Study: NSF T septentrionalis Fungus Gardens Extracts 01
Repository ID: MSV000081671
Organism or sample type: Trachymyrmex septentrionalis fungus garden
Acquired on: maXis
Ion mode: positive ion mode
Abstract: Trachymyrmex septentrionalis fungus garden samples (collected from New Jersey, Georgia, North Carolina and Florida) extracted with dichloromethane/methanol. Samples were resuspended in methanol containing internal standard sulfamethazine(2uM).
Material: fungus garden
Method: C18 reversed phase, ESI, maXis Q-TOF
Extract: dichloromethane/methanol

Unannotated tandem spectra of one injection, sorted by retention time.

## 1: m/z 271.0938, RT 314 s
m/z: 173.0581; 192.1313; 207.0793; 224.0729; 225.1296; 240.2334; 241.2481; 242.0344; 254.2471; 255.1976
rel. int.: 9; 8; 9; 8; 8; 100; 11; 10; 16; 8

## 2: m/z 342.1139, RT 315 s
m/z: 199.0406; 205.0279; 232.8838; 242.0279; 243.0122; 260.0370; 261.0430; 326.9444; 331.2131; 342.1088
rel. int.: 22; 11; 18; 28; 43; 100; 11; 10; 12; 17

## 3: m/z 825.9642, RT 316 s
m/z: 245.0751; 315.1916; 351.1989; 572.1032; 680.8010; 683.1898; 693.7760; 695.3625; 822.0033; 825.9641
rel. int.: 11; 7; 8; 8; 11; 8; 10; 10; 12; 100

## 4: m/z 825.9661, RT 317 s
m/z: 254.1317; 265.1353; 277.1064; 287.1530; 426.0637; 431.8801; 513.9703; 550.1989; 822.0278; 825.9727
rel. int.: 7; 7; 6; 7; 6; 7; 7; 7; 12; 100

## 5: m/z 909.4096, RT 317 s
m/z: 237.2161; 261.0366; 311.2597; 335.0737; 381.2675; 399.2767; 553.2781; 554.2802; 571.2955; 744.3221
rel. int.: 15; 37; 74; 87; 71; 15; 100; 40; 30; 15

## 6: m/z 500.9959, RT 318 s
m/z: 178.0294; 189.9682; 266.1125; 299.0846; 312.9683; 375.2063; 387.1826; 483.0623; 492.2644; 499.2473
rel. int.: 11; 15; 12; 11; 13; 11; 11; 11; 11; 100

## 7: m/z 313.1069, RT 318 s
m/z: 175.0877; 203.0560; 237.0646; 255.0618; 257.1187; 269.0799; 297.0756; 298.0805; 299.0840; 313.1090
rel. int.: 11; 12; 10; 10; 12; 18; 20; 64; 57; 100

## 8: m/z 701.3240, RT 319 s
m/z: 189.1280; 199.1072; 265.1601; 362.4355; 409.1636; 468.0945; 564.9766; 602.3442; 622.9733; 701.3184
rel. int.: 11; 9; 9; 8; 35; 9; 10; 9; 11; 100

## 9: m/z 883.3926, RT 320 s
m/z: 211.2048; 261.0372; 335.0738; 336.0768; 355.2466; 373.2576
rel. int.: 6; 30; 100; 11; 6; 5

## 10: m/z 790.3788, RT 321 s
m/z: 226.0669; 267.1216; 268.1251; 281.1024; 286.0960; 346.1259; 387.1794; 388.1843; 389.1871; 409.1618
rel. int.: 4; 38; 6; 4; 10; 7; 100; 20; 3; 30

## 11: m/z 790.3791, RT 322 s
m/z: 267.1223; 268.1257; 281.1013; 286.0957; 346.1254; 387.1794; 388.1822; 389.1859; 404.2072; 409.1605
rel. int.: 44; 8; 5; 9; 9; 100; 24; 4; 4; 35

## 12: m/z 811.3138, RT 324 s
m/z: 306.1565; 410.1693; 413.2166; 425.1371; 426.1334; 427.1412; 447.1176; 470.9868; 492.0970; 611.1575
rel. int.: 8; 16; 8; 100; 13; 20; 8; 8; 9; 8

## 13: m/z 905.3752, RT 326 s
m/z: 176.9877; 240.0826; 335.0640; 357.0496; 533.1194; 602.7242; 729.3021; 730.3168; 755.2103; 836.7864
rel. int.: 16; 26; 25; 39; 39; 17; 100; 18; 15; 15

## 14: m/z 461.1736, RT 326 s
m/z: 196.1203; 225.1499; 248.2028; 251.1315; 266.1840; 285.1721; 297.1847; 298.1830; 362.2670; 397.0257
rel. int.: 9; 9; 10; 8; 11; 9; 100; 8; 12; 8

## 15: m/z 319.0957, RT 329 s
m/z: 173.0574; 182.0032; 193.0515; 197.1488; 219.1760; 245.2264; 248.0831; 263.1020; 276.0821; 319.0941
rel. int.: 22; 20; 18; 17; 16; 20; 30; 24; 21; 100

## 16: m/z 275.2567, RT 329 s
m/z: 173.0376; 212.0488; 213.0489; 214.0558; 216.0480; 227.0625; 229.0347; 238.2637; 265.1694; 270.0285
rel. int.: 11; 12; 15; 23; 11; 100; 9; 12; 10; 10

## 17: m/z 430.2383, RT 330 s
m/z: 165.0641; 167.0872; 209.1286; 217.1115; 237.1273; 238.1253; 248.0362; 268.8308; 315.1764; 316.1816
rel. int.: 7; 7; 11; 8; 100; 13; 8; 7; 34; 16

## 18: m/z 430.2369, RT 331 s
m/z: 216.1181; 227.0492; 237.1268; 238.1311; 252.1012; 261.0036; 315.1765; 316.1794; 333.1278; 369.1517
rel. int.: 15; 14; 100; 29; 14; 14; 72; 35; 16; 13

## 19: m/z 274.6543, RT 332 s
m/z: 199.1197; 200.8185; 212.1122; 219.1782; 225.0999; 226.1266; 227.0587; 254.2575; 257.2499; 258.8784
rel. int.: 20; 15; 18; 15; 100; 20; 22; 16; 17; 22

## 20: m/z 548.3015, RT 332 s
m/z: 165.0690; 217.0856; 240.1122; 324.2036; 330.1592; 408.0617; 423.2181; 424.2230; 449.2020; 545.0032
rel. int.: 23; 18; 15; 15; 24; 16; 100; 33; 18; 17

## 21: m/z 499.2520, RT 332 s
m/z: 226.1243; 239.0916; 254.0464; 257.0938; 316.1857; 339.1727; 422.1712; 454.9533; 455.0178; 499.2513
rel. int.: 8; 7; 7; 7; 8; 7; 8; 7; 8; 100

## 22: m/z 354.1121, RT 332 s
m/z: 195.0711; 208.0993; 215.1230; 240.1771; 281.1732; 322.0980; 337.1121; 338.0804; 339.2145; 354.1125
rel. int.: 9; 10; 8; 8; 10; 8; 9; 11; 9; 100

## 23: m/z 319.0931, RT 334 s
m/z: 176.0143; 182.0071; 192.9949; 210.0057; 211.0058; 219.9856; 229.1240; 238.0133; 248.0865; 291.1012
rel. int.: 10; 76; 10; 100; 15; 15; 12; 10; 10; 23

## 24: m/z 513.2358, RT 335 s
m/z: 203.0235; 204.1558; 256.8736; 285.1021; 303.1160; 410.1595; 414.1505; 419.1878; 480.1746; 513.2319
rel. int.: 12; 15; 13; 51; 39; 14; 17; 12; 15; 100

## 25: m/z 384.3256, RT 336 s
m/z: 183.1267; 200.1561; 237.1243; 257.1890; 285.1110; 288.9256; 327.1095; 382.2924; 382.3300; 384.3230
rel. int.: 23; 21; 22; 45; 20; 21; 22; 19; 20; 100

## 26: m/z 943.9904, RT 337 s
m/z: 395.4766; 424.4644; 439.3654; 451.4975; 465.1376; 619.4809; 902.0336; 941.3644; 942.3544; 943.9943
rel. int.: 18; 21; 21; 20; 18; 17; 22; 36; 17; 100

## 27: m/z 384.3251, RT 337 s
m/z: 169.0749; 178.8853; 183.1113; 191.1416; 199.1458; 215.1385; 257.1927; 310.9559; 359.2349; 384.3219
rel. int.: 16; 15; 19; 15; 20; 16; 33; 19; 20; 100

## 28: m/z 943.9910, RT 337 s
m/z: 384.1052; 414.1109; 424.4741; 480.4790; 488.7174; 489.4973; 667.0201; 789.9986; 902.0028; 944.0024
rel. int.: 8; 10; 9; 9; 8; 11; 9; 10; 13; 100

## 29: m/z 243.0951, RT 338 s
m/z: 173.0327; 174.0383; 201.0467; 202.0499; 213.0479; 227.0648; 228.0711; 229.0756; 230.0707; 243.0954
rel. int.: 12; 7; 63; 10; 7; 32; 96; 12; 8; 100

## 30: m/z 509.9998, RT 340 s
m/z: 306.1795; 381.0680; 395.4851; 404.4976; 424.4723; 442.4783; 450.7552; 452.4861; 453.9450; 508.3760
rel. int.: 54; 63; 84; 51; 51; 79; 51; 59; 80; 100

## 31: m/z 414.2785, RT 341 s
m/z: 188.9132; 211.0635; 213.0998; 237.1270; 237.1905; 238.1280; 239.1239; 315.1761; 316.1818; 394.1654
rel. int.: 2; 2; 3; 100; 3; 16; 2; 76; 15; 2

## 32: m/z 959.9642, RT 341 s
m/z: 333.1825; 344.1345; 364.1941; 383.9108; 468.5359; 500.8413; 535.8841; 563.4980; 644.0350; 957.9889
rel. int.: 17; 17; 15; 16; 17; 19; 14; 17; 16; 100

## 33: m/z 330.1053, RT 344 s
m/z: 181.1625; 186.0376; 213.0481; 214.0506; 214.0802; 229.0914; 237.1599; 249.1251; 295.1934; 315.0385
rel. int.: 6; 4; 100; 18; 5; 3; 3; 11; 6; 4

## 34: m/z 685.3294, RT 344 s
m/z: 302.2121; 333.0901; 376.2032; 385.3695; 409.1690; 426.1315; 458.6607; 459.2196; 525.5033; 685.3284
rel. int.: 8; 7; 7; 7; 14; 9; 7; 7; 7; 100

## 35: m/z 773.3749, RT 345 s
m/z: 231.0830; 246.1172; 275.0631; 331.1299; 332.1310; 387.1920; 388.1980; 389.2125; 409.1754; 728.9694
rel. int.: 3; 2; 3; 100; 23; 50; 8; 3; 3; 2

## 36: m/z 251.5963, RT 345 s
m/z: 188.9587; 190.0453; 195.0997; 230.9740; 236.9828; 248.9819; 249.1113
rel. int.: 45; 100; 44; 85; 56; 94; 90

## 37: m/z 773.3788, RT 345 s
m/z: 219.1731; 224.0441; 275.0694; 331.1268; 332.1273; 387.1963; 388.1905; 389.2053; 409.1752; 454.9346
rel. int.: 7; 6; 10; 100; 29; 56; 12; 8; 21; 6

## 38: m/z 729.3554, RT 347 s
m/z: 235.1171; 313.1604; 358.8683; 368.1357; 402.2723; 474.0373; 542.2878; 552.8827; 714.4156; 729.3568
rel. int.: 9; 9; 10; 9; 10; 9; 9; 10; 8; 100

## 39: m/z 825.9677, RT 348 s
m/z: 418.7512; 437.1866; 438.1806; 456.9402; 481.2008; 583.2117; 587.2422; 801.1605; 822.0244; 825.9587
rel. int.: 8; 13; 9; 8; 7; 13; 8; 7; 16; 100

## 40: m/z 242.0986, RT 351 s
m/z: 173.0767; 175.1390; 225.0441
rel. int.: 87; 67; 100

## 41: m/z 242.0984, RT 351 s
m/z: 185.0119; 204.9027
rel. int.: 100; 57

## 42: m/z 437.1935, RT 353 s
m/z: 215.1390; 243.1008; 271.1415; 277.1441; 307.1161; 323.1295; 342.9874; 378.9538; 435.2990; 437.1932
rel. int.: 11; 7; 9; 6; 7; 6; 7; 6; 8; 100

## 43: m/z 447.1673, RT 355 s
m/z: 175.0184; 217.1611; 239.0510; 253.0027; 283.1171; 301.1474; 335.0401; 383.1258; 391.1085; 392.1087
rel. int.: 10; 9; 10; 9; 10; 11; 50; 13; 100; 16

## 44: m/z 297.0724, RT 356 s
m/z: 197.9707; 211.2113; 214.9953; 215.9747; 215.9992; 225.0513; 241.1136; 268.2624; 282.2781; 295.1617
rel. int.: 5; 5; 30; 9; 3; 3; 3; 100; 14; 3

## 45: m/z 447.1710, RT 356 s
m/z: 224.0755; 241.0037; 259.0212; 335.0442; 336.0502; 336.8571; 391.1059; 392.1225; 393.1080; 432.3942
rel. int.: 14; 16; 32; 33; 27; 15; 100; 25; 24; 15

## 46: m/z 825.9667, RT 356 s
m/z: 322.1778; 437.1927; 480.1772; 520.6989; 614.6960; 682.0193; 682.3044; 822.0192; 823.0390; 825.9641
rel. int.: 7; 18; 6; 7; 9; 8; 6; 6; 8; 100

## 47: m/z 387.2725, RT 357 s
m/z: 211.2217; 214.0306; 245.1139; 265.1496; 271.1810; 287.1976; 298.7247; 304.2047; 304.2466; 387.2691
rel. int.: 8; 10; 8; 7; 9; 9; 8; 7; 8; 100

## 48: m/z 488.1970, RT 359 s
m/z: 251.2098; 275.0446; 287.1351; 288.2327; 299.9947; 339.2199; 340.2250; 359.7544; 392.9110; 457.0409
rel. int.: 76; 80; 85; 78; 69; 100; 68; 68; 74; 79

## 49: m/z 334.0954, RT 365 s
m/z: 233.1900; 234.1921; 262.9742; 271.2060; 286.2909; 289.2151; 318.0937; 320.2563; 332.2180; 332.2926
rel. int.: 100; 21; 11; 16; 10; 8; 11; 9; 18; 33

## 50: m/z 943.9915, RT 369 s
m/z: 199.1195; 255.2018; 309.1247; 479.2202; 488.4921; 495.2152; 619.1844; 620.3098; 901.9827; 943.9822
rel. int.: 11; 11; 12; 12; 12; 12; 11; 13; 11; 100

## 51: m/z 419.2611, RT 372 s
m/z: 199.9619; 215.1238; 245.1348; 266.9284; 312.0684; 321.1181; 348.1084; 357.2040; 400.9287; 419.2633
rel. int.: 6; 6; 12; 4; 3; 4; 3; 3; 3; 100

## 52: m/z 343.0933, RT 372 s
m/z: 200.0410; 201.0361; 228.0350; 233.0177; 234.0041; 243.0034; 261.0149; 262.0157; 263.0116; 343.0894
rel. int.: 3; 3; 5; 5; 5; 8; 100; 11; 14; 3

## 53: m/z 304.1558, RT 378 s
m/z: 162.0720; 180.0809; 191.1405; 225.0908; 226.0961; 227.1395; 257.2256; 269.1520; 302.2828; 304.1583
rel. int.: 41; 45; 66; 100; 27; 21; 24; 43; 39; 51

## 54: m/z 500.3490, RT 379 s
m/z: 251.1397; 267.1389; 281.1893; 282.1875; 323.2020; 345.1830; 346.1824; 401.2466; 447.2519; 484.2509
rel. int.: 26; 76; 50; 27; 36; 100; 39; 87; 22; 21

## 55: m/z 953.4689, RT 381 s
m/z: 261.0364; 335.0718; 355.3211; 356.3201; 425.3242; 426.3305; 443.3365; 597.3369; 598.3401; 615.3495
rel. int.: 20; 52; 60; 13; 49; 15; 18; 100; 24; 26

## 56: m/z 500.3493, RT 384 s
m/z: 209.0921; 225.0844; 251.1398; 267.1372; 269.1552; 297.1844; 345.1871; 401.2458; 402.2469; 403.2484
rel. int.: 4; 5; 5; 35; 4; 4; 12; 100; 37; 7

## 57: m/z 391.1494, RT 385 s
m/z: 200.1622; 222.9559; 230.0007; 261.2672; 294.1071; 312.0823; 338.9677; 341.0887; 389.0921; 391.1490
rel. int.: 15; 17; 25; 13; 13; 53; 14; 17; 14; 100

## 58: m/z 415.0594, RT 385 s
m/z: 175.1181; 186.0330; 188.0558; 189.0649; 202.0743; 203.0784; 230.0620; 230.0956; 231.0659; 248.0751
rel. int.: 7; 8; 11; 6; 24; 11; 100; 11; 15; 53

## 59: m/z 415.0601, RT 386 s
m/z: 175.0394; 192.0665; 202.0654; 210.0591; 230.0612; 235.0163; 248.0749; 304.1399; 376.9167; 402.0566
rel. int.: 14; 16; 31; 16; 100; 16; 41; 15; 18; 15

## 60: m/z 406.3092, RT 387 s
m/z: 180.1030; 216.1568; 251.1476; 263.0072; 296.0497; 307.2037; 308.2016; 353.0745; 360.2543; 386.3354
rel. int.: 6; 8; 11; 5; 6; 100; 27; 7; 6; 7

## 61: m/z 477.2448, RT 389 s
m/z: 195.1099; 210.9887; 259.1641; 295.1486; 310.0474; 334.1682; 397.1790; 398.1911; 455.3063; 477.2447
rel. int.: 3; 3; 2; 3; 2; 3; 29; 9; 3; 100

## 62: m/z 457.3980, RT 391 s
m/z: 265.2483; 282.2848; 336.3247; 354.3313; 362.3012; 380.3137; 381.3181; 398.3246; 399.3268; 457.3969
rel. int.: 4; 2; 4; 4; 2; 31; 12; 54; 14; 100

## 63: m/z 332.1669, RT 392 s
m/z: 176.9937; 187.1073; 194.0255; 195.0330; 196.0262; 225.1898; 230.9716; 250.0873; 269.1950; 290.0869
rel. int.: 10; 10; 100; 20; 45; 9; 12; 35; 12; 9

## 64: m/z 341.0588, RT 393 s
m/z: 163.0527; 168.0899; 172.9409; 177.0689; 195.0816; 223.0758; 224.0821; 226.0498; 251.0776; 322.3549
rel. int.: 16; 24; 18; 37; 16; 100; 19; 17; 27; 19

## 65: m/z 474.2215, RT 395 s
m/z: 208.1327; 209.1377; 225.1581; 226.1656; 275.0285; 276.0110; 293.0404; 307.2348; 308.2386; 375.1158
rel. int.: 85; 25; 22; 18; 42; 100; 31; 75; 25; 67

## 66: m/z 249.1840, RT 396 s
m/z: 177.0863; 187.1077; 189.9655; 192.1499; 193.1214; 194.1266; 233.1548; 233.9710; 242.0190; 243.2069
rel. int.: 15; 21; 19; 14; 100; 73; 42; 8; 16; 14

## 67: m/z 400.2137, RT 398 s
m/z: 184.0395; 185.0442; 186.8284; 187.1375; 228.0709; 230.0726; 233.1413; 246.0776; 257.1696; 377.1445
rel. int.: 43; 38; 44; 41; 65; 41; 44; 100; 44; 38

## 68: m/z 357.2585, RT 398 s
m/z: 190.1202; 191.1328; 192.1319; 228.1695; 232.0223; 260.0229; 301.0526; 313.2037; 329.1601; 357.2604
rel. int.: 11; 6; 18; 7; 36; 12; 7; 9; 9; 100

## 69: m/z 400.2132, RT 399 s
m/z: 207.1360; 219.0013; 239.9868; 256.0802; 281.1855; 288.1546; 315.1552; 317.1467; 355.3778; 398.2696
rel. int.: 49; 58; 66; 100; 62; 58; 61; 62; 54; 86

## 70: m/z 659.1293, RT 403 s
m/z: 227.2047; 319.0723; 321.0850; 341.0552; 341.1980; 342.0633; 342.1841; 343.0602; 359.0633; 436.6954
rel. int.: 21; 28; 38; 100; 31; 40; 18; 26; 20; 20

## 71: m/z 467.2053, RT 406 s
m/z: 198.9668; 206.9993; 242.9541; 246.9913; 311.0885; 355.0803; 356.0872; 430.4941; 465.2355; 467.2054
rel. int.: 62; 16; 37; 16; 100; 89; 22; 17; 16; 78

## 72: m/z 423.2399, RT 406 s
m/z: 170.9953; 181.9805; 189.1274; 193.1012; 196.0902; 246.1931; 247.1980; 294.0604; 323.2398; 324.2402
rel. int.: 13; 14; 52; 13; 11; 14; 13; 14; 100; 33

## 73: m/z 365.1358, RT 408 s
m/z: 197.0625; 200.0401; 220.0043; 284.2921; 286.1604; 288.1618; 290.0678; 295.0858; 330.3276; 365.1368
rel. int.: 9; 8; 12; 8; 10; 11; 9; 10; 11; 100

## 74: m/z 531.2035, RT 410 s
m/z: 268.1699; 324.2327; 352.2253; 370.2386; 413.1481; 451.3319; 452.3385; 495.2271; 496.2312; 531.2034
rel. int.: 17; 44; 18; 9; 22; 100; 18; 37; 11; 58

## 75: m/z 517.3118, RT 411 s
m/z: 193.1230; 211.1323; 212.1368; 221.0823; 229.1429; 311.2196; 321.1674; 329.2279; 339.1845; 439.2703
rel. int.: 12; 100; 19; 5; 48; 6; 6; 10; 11; 6

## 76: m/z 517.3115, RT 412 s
m/z: 193.1250; 211.1343; 212.1336; 221.0807; 229.1428; 230.1475; 293.1822; 311.2221; 339.1814; 439.2657
rel. int.: 15; 100; 13; 6; 77; 14; 10; 7; 10; 8

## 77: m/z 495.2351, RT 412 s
m/z: 196.0204; 208.1320; 227.2018; 231.1812; 274.1856; 294.0550; 321.1318; 395.2978; 420.2551; 495.2352
rel. int.: 17; 17; 18; 19; 20; 19; 17; 100; 18; 45

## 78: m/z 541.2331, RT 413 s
m/z: 285.1068; 303.1127; 385.1986; 413.1494; 414.1519; 479.2633; 480.2653; 495.2288; 496.2383; 541.2321
rel. int.: 6; 15; 5; 7; 4; 11; 9; 29; 11; 100

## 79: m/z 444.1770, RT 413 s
m/z: 207.0055; 207.9931; 235.0005; 291.0945; 292.1002; 317.0776; 318.0813; 335.0822; 345.0710; 399.2335
rel. int.: 6; 12; 9; 6; 6; 100; 15; 5; 17; 4

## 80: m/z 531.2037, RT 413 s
m/z: 267.0913; 285.1012; 303.1130; 337.2040; 401.2485; 413.1508; 451.3358; 495.2277; 496.2359; 531.2071
rel. int.: 10; 26; 9; 11; 12; 24; 14; 86; 22; 100

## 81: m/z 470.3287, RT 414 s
m/z: 191.1424; 211.1378; 229.1461; 237.1298; 253.1590; 301.1518; 368.2881; 371.2304; 413.3503; 468.2408
rel. int.: 100; 23; 30; 26; 22; 15; 12; 17; 22; 13

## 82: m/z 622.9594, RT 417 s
m/z: 320.2570; 321.1810; 321.2504; 322.9737; 323.1938; 323.9709; 324.9636; 326.2211; 359.2316; 621.3137
rel. int.: 6; 45; 10; 100; 10; 14; 13; 6; 5; 8

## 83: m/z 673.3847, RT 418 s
m/z: 239.2478; 324.2104; 423.2184; 424.2202; 425.2173; 449.1970; 455.2422; 532.2015; 575.5087; 670.3521
rel. int.: 9; 11; 100; 29; 15; 21; 35; 12; 10; 10

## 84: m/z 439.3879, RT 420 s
m/z: 205.0863; 240.1381; 255.2133; 265.2510; 293.1719; 327.1520; 334.3165; 380.3138; 381.3133; 439.3814
rel. int.: 11; 9; 8; 11; 9; 7; 9; 100; 11; 46

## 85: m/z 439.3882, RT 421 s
m/z: 191.1079; 191.1362; 265.2473; 321.0503; 334.3163; 380.3191; 381.3154; 386.0947; 403.1413; 439.3873
rel. int.: 22; 13; 42; 19; 14; 100; 36; 13; 10; 47

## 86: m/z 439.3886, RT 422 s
m/z: 191.1044; 224.1237; 275.2360; 297.0645; 321.0519; 321.2750; 380.3181; 381.3175; 403.1354; 439.3946
rel. int.: 29; 18; 34; 65; 46; 17; 100; 45; 29; 54

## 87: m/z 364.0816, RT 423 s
m/z: 166.9852; 167.9953; 183.0813; 184.0756; 224.0576; 252.0439; 260.0190; 286.0358; 330.1418; 364.0855
rel. int.: 17; 20; 45; 13; 11; 11; 54; 64; 12; 100

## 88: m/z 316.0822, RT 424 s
m/z: 166.9884; 172.1684; 174.1750; 180.1096; 226.2534; 240.9275; 260.0194; 261.0228; 262.0133; 316.0832
rel. int.: 5; 7; 4; 4; 22; 4; 100; 14; 11; 64

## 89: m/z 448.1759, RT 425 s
m/z: 179.0132; 193.9976; 231.1715; 241.0891; 258.0741; 274.0309; 293.1206; 336.1717; 404.1864; 405.1872
rel. int.: 13; 13; 14; 14; 17; 14; 15; 15; 100; 33

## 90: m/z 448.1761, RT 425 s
m/z: 218.0757; 224.1658; 237.1431; 247.2056; 248.2113; 249.9888; 368.2598; 404.1875; 405.1888; 406.1974
rel. int.: 10; 12; 9; 87; 11; 10; 9; 100; 42; 18

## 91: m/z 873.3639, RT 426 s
m/z: 404.1859; 405.1892; 406.1939; 448.1755; 449.1805; 871.4696
rel. int.: 100; 17; 3; 39; 8; 26

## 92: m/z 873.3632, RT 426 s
m/z: 232.0427; 404.1860; 405.1878; 406.1842; 448.1775; 449.1808; 450.1752; 871.4657
rel. int.: 3; 100; 18; 6; 66; 15; 5; 9

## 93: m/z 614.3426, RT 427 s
m/z: 211.1330; 229.1428; 269.0910; 315.1116; 335.1341; 353.1468; 361.1136; 362.1198; 369.1812; 479.2200
rel. int.: 100; 49; 53; 21; 40; 27; 22; 17; 20; 27

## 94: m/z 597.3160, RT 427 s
m/z: 211.1323; 225.1021; 229.1440; 243.1117; 269.0931; 277.0633; 278.0586; 315.1097; 335.1363; 361.1159
rel. int.: 84; 44; 49; 37; 100; 49; 29; 43; 60; 24

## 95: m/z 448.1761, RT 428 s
m/z: 174.1253; 179.0119; 247.1134; 247.2067; 280.0172; 384.2109; 404.1865; 405.1898; 406.1910; 448.1826
rel. int.: 4; 4; 5; 5; 4; 4; 100; 24; 11; 6

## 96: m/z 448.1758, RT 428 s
m/z: 211.0769; 214.9857; 232.0401; 283.1195; 337.0313; 347.2083; 404.1850; 405.1860; 406.1837; 448.1758
rel. int.: 2; 3; 8; 4; 2; 2; 100; 17; 10; 20

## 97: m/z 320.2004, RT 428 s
m/z: 171.0630; 180.0688; 189.0770; 227.1771; 240.1011; 254.0241; 255.0710; 271.0653; 287.1427; 318.3152
rel. int.: 40; 100; 38; 12; 14; 24; 16; 21; 23; 14

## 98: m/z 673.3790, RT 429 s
m/z: 173.0807; 211.1319; 217.1068; 255.1598; 345.1529; 401.2183; 402.2206; 445.2436; 446.2499; 673.3771
rel. int.: 44; 54; 57; 81; 31; 100; 19; 41; 13; 23

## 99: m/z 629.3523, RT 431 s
m/z: 173.0813; 193.0869; 211.1316; 229.1456; 255.1600; 383.2063; 401.2175; 402.2167; 448.1757; 629.3566
rel. int.: 35; 8; 13; 12; 68; 15; 100; 26; 8; 20

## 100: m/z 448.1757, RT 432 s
m/z: 179.0170; 212.2061; 232.0406; 251.1608; 324.6542; 404.1848; 405.1873; 409.0772; 439.1695; 448.1750
rel. int.: 2; 2; 5; 2; 1; 47; 9; 1; 2; 100

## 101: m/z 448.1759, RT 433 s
m/z: 232.0397; 253.1405; 274.0562; 404.1873; 405.1898; 406.1870; 407.1797; 448.1747
rel. int.: 3; 1; 2; 57; 22; 4; 1; 100

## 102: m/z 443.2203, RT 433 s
m/z: 184.0421; 198.0601; 210.0571; 211.0611; 228.0681; 254.1788; 272.0578; 273.0645; 382.2060; 383.2143
rel. int.: 14; 6; 36; 7; 36; 5; 100; 13; 32; 6

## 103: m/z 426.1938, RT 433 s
m/z: 184.0410; 190.0952; 210.0580; 228.0684; 229.0832; 254.1727; 272.0589; 346.0216; 347.1628; 382.1975
rel. int.: 33; 10; 100; 30; 18; 15; 77; 14; 12; 17

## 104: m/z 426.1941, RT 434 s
m/z: 184.0404; 198.0573; 210.0576; 211.0611; 220.0125; 228.0678; 254.1745; 270.0788; 272.0585; 382.2049
rel. int.: 68; 24; 84; 18; 17; 96; 51; 19; 100; 32

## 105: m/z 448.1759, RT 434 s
m/z: 191.1417; 232.0393; 260.0193; 283.1707; 300.0502; 404.1859; 405.1889; 406.1845; 448.1761
rel. int.: 2; 6; 1; 1; 5; 59; 13; 3; 100

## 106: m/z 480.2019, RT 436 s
m/z: 195.1129; 211.0591; 228.0667; 283.1735; 340.1650; 357.1737; 376.1360; 404.1855; 405.2001; 477.2838
rel. int.: 10; 15; 25; 11; 11; 14; 10; 100; 22; 11

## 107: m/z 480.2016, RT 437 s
m/z: 173.1299; 184.0422; 186.1354; 198.0560; 232.0282; 244.0968; 255.0903; 382.2030; 404.1833; 405.1836
rel. int.: 22; 39; 22; 26; 24; 21; 23; 43; 100; 39

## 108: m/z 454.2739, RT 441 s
m/z: 174.0704; 238.1001; 239.1416; 240.1472; 247.1197; 268.1278; 269.1405; 281.1503; 308.2042; 338.1566
rel. int.: 4; 15; 100; 21; 5; 6; 7; 24; 4; 4

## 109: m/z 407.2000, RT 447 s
m/z: 191.1473; 225.0936; 239.1425; 246.0810; 251.1048; 252.1091; 303.1349; 304.1398; 329.1743; 407.1987
rel. int.: 34; 62; 53; 29; 90; 28; 100; 53; 23; 37

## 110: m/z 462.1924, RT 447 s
m/z: 207.0993; 241.2047; 274.0229; 277.2136; 320.2524; 387.2496; 418.1986; 419.2065; 446.2101; 462.1935
rel. int.: 10; 10; 10; 11; 10; 10; 97; 16; 10; 100

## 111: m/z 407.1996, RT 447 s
m/z: 191.1445; 199.0743; 225.0920; 239.1386; 251.1046; 252.1111; 303.1375; 304.1422; 329.1505; 407.1970
rel. int.: 9; 11; 17; 10; 71; 18; 100; 21; 30; 26

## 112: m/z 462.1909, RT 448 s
m/z: 178.0847; 210.0602; 231.1690; 259.2045; 266.1729; 363.0648; 418.2027; 419.1971; 420.2126; 462.1865
rel. int.: 9; 8; 13; 11; 9; 9; 56; 14; 10; 100

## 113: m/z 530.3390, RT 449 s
m/z: 190.0983; 199.1092; 208.1122; 217.1149; 283.2630; 294.1719; 360.2186; 360.7217; 361.2245; 369.2243
rel. int.: 12; 8; 15; 8; 11; 11; 100; 42; 9; 14

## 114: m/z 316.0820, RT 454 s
m/z: 165.9811; 166.9819; 166.9928; 167.9895; 168.9979; 200.0406; 233.0205; 260.0201; 261.0243; 316.0830
rel. int.: 8; 7; 7; 7; 5; 5; 5; 100; 22; 12

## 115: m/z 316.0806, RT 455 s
m/z: 165.9769; 187.1410; 193.1028; 217.1564; 257.0889; 260.0172; 261.0207; 262.0161; 269.1422; 316.0810
rel. int.: 11; 10; 11; 11; 12; 100; 26; 26; 13; 32

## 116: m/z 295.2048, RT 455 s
m/z: 192.1774; 204.9888; 211.1133; 225.1622; 239.1423; 247.2466; 276.1551; 279.1709; 281.1858; 293.1914
rel. int.: 11; 9; 10; 11; 100; 9; 8; 42; 12; 14

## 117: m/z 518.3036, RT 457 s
m/z: 188.1420; 228.0999; 254.1155; 310.1806; 311.1830; 337.1942; 391.2076; 414.2426; 415.2491; 518.3044
rel. int.: 55; 29; 10; 43; 11; 8; 19; 100; 32; 9

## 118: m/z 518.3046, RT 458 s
m/z: 188.1421; 228.1033; 287.1414; 310.1799; 311.1832; 336.1915; 391.2062; 414.2413; 415.2447; 518.3060
rel. int.: 73; 12; 13; 75; 20; 12; 10; 100; 34; 10
